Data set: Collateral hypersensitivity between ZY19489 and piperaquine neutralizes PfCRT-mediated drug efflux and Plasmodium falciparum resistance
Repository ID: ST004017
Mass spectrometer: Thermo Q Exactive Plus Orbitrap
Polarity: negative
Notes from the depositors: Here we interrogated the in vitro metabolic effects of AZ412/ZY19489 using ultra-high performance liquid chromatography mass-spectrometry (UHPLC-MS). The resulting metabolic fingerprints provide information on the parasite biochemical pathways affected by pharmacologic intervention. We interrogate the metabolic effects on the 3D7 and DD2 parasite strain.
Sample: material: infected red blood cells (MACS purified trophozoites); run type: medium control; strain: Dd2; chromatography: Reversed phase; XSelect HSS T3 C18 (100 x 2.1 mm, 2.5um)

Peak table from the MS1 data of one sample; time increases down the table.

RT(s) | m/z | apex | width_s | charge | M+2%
1123 | 368.317 | 1.6e5 | 5 | - | -
1123 | 432.219 | 1.5e5 | 6 | - | -
1123 | 551.334 | 1.1e5 | 5 | - | -
1123 | 311.162 | 8.5e4 | 5 | - | -
1123 | 475.230 | 8.2e4 | 6 | - | -
1123 | 581.418 | 8.1e4 | 5 | - | -
1123 | 518.313 | 7.7e4 | 5 | - | -
1123 | 567.402 | 6.6e4 | 5 | - | -
1124 | 343.132 | 6.4e5 | 5 | 1 | 35
1124 | 534.308 | 1.6e5 | 5 | 1 | -
1124 | 267.160 | 1.4e5 | 5 | - | -
1124 | 374.217 | 1.3e5 | 6 | - | -
1124 | 428.313 | 9.2e4 | 9 | - | -
1124 | 476.226 | 7.5e4 | 6 | - | -
1124 | 491.350 | 7.2e4 | 5 | - | -
1124 | 289.145 | 7.1e4 | 5 | - | -
1124 | 445.321 | 6.7e4 | 14 | - | -
1125 | 326.215 | 1.7e5 | 5 | - | -
1125 | 369.225 | 1.1e5 | 6 | - | -
1125 | 294.244 | 7.9e4 | 7 | - | -
1126 | 367.297 | 5.5e5 | 6 | 1 | -
1126 | 352.213 | 2.9e5 | 8 | 1 | -
1126 | 250.181 | 1.6e5 | 33 | - | -
1126 | 439.355 | 1.3e5 | 9 | - | -
1126 | 295.240 | 1.2e5 | 6 | - | -
1127 | 369.240 | 5.6e5 | 6 | 1 | -
1127 | 425.339 | 3.0e5 | 8 | 1 | -
1127 | 406.243 | 1.4e5 | 6 | - | -
1127 | 331.232 | 6.8e4 | 10 | - | -
1127 | 354.193 | 3.6e5 | 5 | 1 | -
1127 | 342.193 | 2.3e5 | 28 | 1 | -
1127 | 321.182 | 1.4e5 | 6 | - | -
1127 | 368.172 | 9.5e4 | 12 | - | -
1127 | 331.224 | 9.0e4 | 18 | - | -
1128 | 332.164 | 2.3e5 | 18 | 1 | 29
1128 | 337.287 | 2.2e5 | 6 | 1 | -
1128 | 255.172 | 1.8e5 | 10 | - | -
1128 | 319.216 | 1.7e5 | 6 | - | -
1128 | 311.206 | 1.5e5 | 6 | - | -
1128 | 320.164 | 1.1e5 | 18 | - | -
1128 | 254.213 | 1.0e5 | 6 | - | -
1128 | 266.104 | 8.8e4 | 5 | - | -
1128 | 363.193 | 6.6e4 | 6 | - | -
1129 | 509.360 | 1.8e5 | 7 | 1 | -
1129 | 415.355 | 1.7e5 | 11 | - | -
1129 | 283.175 | 1.7e5 | 7 | - | -
1129 | 396.218 | 1.5e5 | 5 | - | -
1129 | 395.222 | 1.2e5 | 5 | - | -
1129 | 277.145 | 9.7e4 | 5 | - | -
1129 | 362.181 | 8.8e4 | 7 | - | -
1130 | 409.344 | 1.2e5 | 11 | 1 | -
1130 | 346.166 | 1.0e5 | 7 | - | -
1130 | 319.188 | 9.5e4 | 6 | - | -
1130 | 292.133 | 6.6e4 | 5 | - | -
1130 | 469.365 | 3.0e5 | 11 | 1 | -
1130 | 347.211 | 1.8e5 | 11 | - | -
1130 | 339.145 | 7.2e4 | 5 | - | -
1131 | 312.182 | 5.6e5 | 32 | 1 | -
1131 | 362.198 | 5.0e5 | 5 | 1 | -
1131 | 267.208 | 4.2e5 | 5 | 1 | -
1132 | 330.193 | 2.4e5 | 9 | 1 | -
1132 | 294.208 | 2.3e5 | 7 | 1 | -
1132 | 348.201 | 2.0e5 | 10 | - | -
1132 | 299.198 | 1.7e5 | 12 | - | -
1132 | 269.187 | 1.2e5 | 12 | - | -
1132 | 302.161 | 9.9e4 | 8 | - | -
1132 | 372.251 | 9.7e4 | 6 | - | -
1132 | 312.229 | 9.5e4 | 6 | - | -
1132 | 404.281 | 9.5e4 | 9 | - | -
1132 | 347.205 | 9.1e4 | 5 | - | -
1132 | 305.187 | 8.4e4 | 17 | - | -
1132 | 361.191 | 7.7e4 | 9 | - | -
1133 | 284.151 | 4.1e5 | 5 | 1 | -
1133 | 264.161 | 1.9e5 | 13 | - | -
1133 | 295.156 | 1.2e5 | 7 | - | -
1133 | 253.145 | 3.1e5 | 8 | 1 | -
1133 | 334.167 | 9.7e4 | 8 | - | -
1134 | 278.140 | 1.3e5 | 7 | - | -
1134 | 352.286 | 8.0e4 | 6 | - | -
1134 | 291.208 | 7.4e4 | 7 | - | -
1135 | 413.303 | 6.3e5 | 5 | 1 | -
1135 | 335.198 | 2.1e5 | 6 | 1 | -
1135 | 336.182 | 1.8e5 | 21 | 1 | -
1135 | 333.177 | 9.6e4 | 11 | - | -
1135 | 285.190 | 8.6e4 | 15 | - | -
1135 | 337.177 | 8.0e4 | 12 | - | -
1135 | 369.313 | 7.7e4 | 11 | - | -
1135 | 302.153 | 6.7e4 | 8 | - | -
1136 | 353.049 | 1.6e5 | 7 | - | -
1136 | 291.172 | 1.5e5 | 6 | - | -
1136 | 282.148 | 3.3e5 | 5 | - | -
1136 | 428.350 | 1.9e5 | 6 | 1 | -
1136 | 284.145 | 9.7e4 | 5 | - | -
1136 | 473.324 | 8.1e4 | 5 | - | -
1136 | 332.201 | 6.8e4 | 5 | - | -
1136 | 294.219 | 6.7e4 | 4 | - | -
1137 | 252.161 | 4.5e5 | 18 | 1 | -
1137 | 325.214 | 3.2e5 | 15 | 1 | -
1137 | 292.177 | 2.8e5 | 6 | 1 | -
1137 | 536.371 | 1.4e5 | 5 | 1 | -
